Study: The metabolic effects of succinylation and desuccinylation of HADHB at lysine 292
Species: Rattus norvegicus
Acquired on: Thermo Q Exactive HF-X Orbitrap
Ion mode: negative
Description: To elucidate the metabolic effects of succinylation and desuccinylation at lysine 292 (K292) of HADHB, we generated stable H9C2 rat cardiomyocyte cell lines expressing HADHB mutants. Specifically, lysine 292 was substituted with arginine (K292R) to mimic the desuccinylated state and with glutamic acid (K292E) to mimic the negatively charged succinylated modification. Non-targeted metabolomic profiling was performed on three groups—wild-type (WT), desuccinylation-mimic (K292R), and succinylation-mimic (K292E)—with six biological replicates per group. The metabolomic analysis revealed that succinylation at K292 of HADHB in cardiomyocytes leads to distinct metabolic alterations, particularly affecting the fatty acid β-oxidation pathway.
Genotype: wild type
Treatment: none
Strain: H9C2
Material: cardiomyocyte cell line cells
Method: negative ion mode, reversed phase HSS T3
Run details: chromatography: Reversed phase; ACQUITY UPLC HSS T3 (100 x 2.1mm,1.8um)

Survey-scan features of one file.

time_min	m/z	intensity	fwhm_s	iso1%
2.94	185.0446	5.0e5	18	-
2.96	260.0961	2.9e6	7	-
2.96	539.1291	9.1e5	8	-
2.96	148.9789	8.6e5	48	-
2.96	182.1182	7.6e5	6	-
2.96	116.0657	5.3e5	26	-
2.96	85.0649	4.8e5	7	-
2.97	141.0548	1.1e6	65	-
2.97	282.0771	6.7e5	5	-
2.97	180.9888	5.3e5	27	-
2.98	784.1445	5.9e5	14	-
2.99	283.1189	1.0e6	7	-
2.99	109.0285	7.7e5	13	-
2.99	227.0128	6.4e5	3	-
2.99	390.1311	5.8e5	7	-
2.99	172.0395	5.6e5	4	-
2.99	170.0436	5.5e5	37	-
3.01	243.0616	6.8e5	50	-
3.01	89.0426	6.5e5	50	-
3.01	179.0699	5.4e5	8	-
3.01	314.9057	5.3e5	5	-
3.02	252.0877	4.7e6	7	21
3.02	142.0194	2.6e6	80	-
3.02	249.0875	7.8e5	7	-
3.02	273.0901	6.2e5	8	-
3.02	491.2478	5.0e5	4	-
3.03	173.1173	5.3e5	41	-
3.03	289.0710	4.5e5	4	-
3.04	286.5218	8.0e5	18	-
3.04	150.8856	5.2e5	33	-
3.04	186.1127	5.1e5	9	-
3.04	146.9649	4.9e5	20	-
3.04	297.0471	4.6e5	9	-
3.06	491.6866	3.9e6	5	49
3.06	163.0391	3.7e6	11	7
3.06	636.7796	1.9e6	5	66
3.06	984.3888	1.9e6	5	64
3.06	208.9300	1.1e6	47	-
3.06	454.1455	9.1e5	4	-
3.06	136.0394	8.1e5	8	-
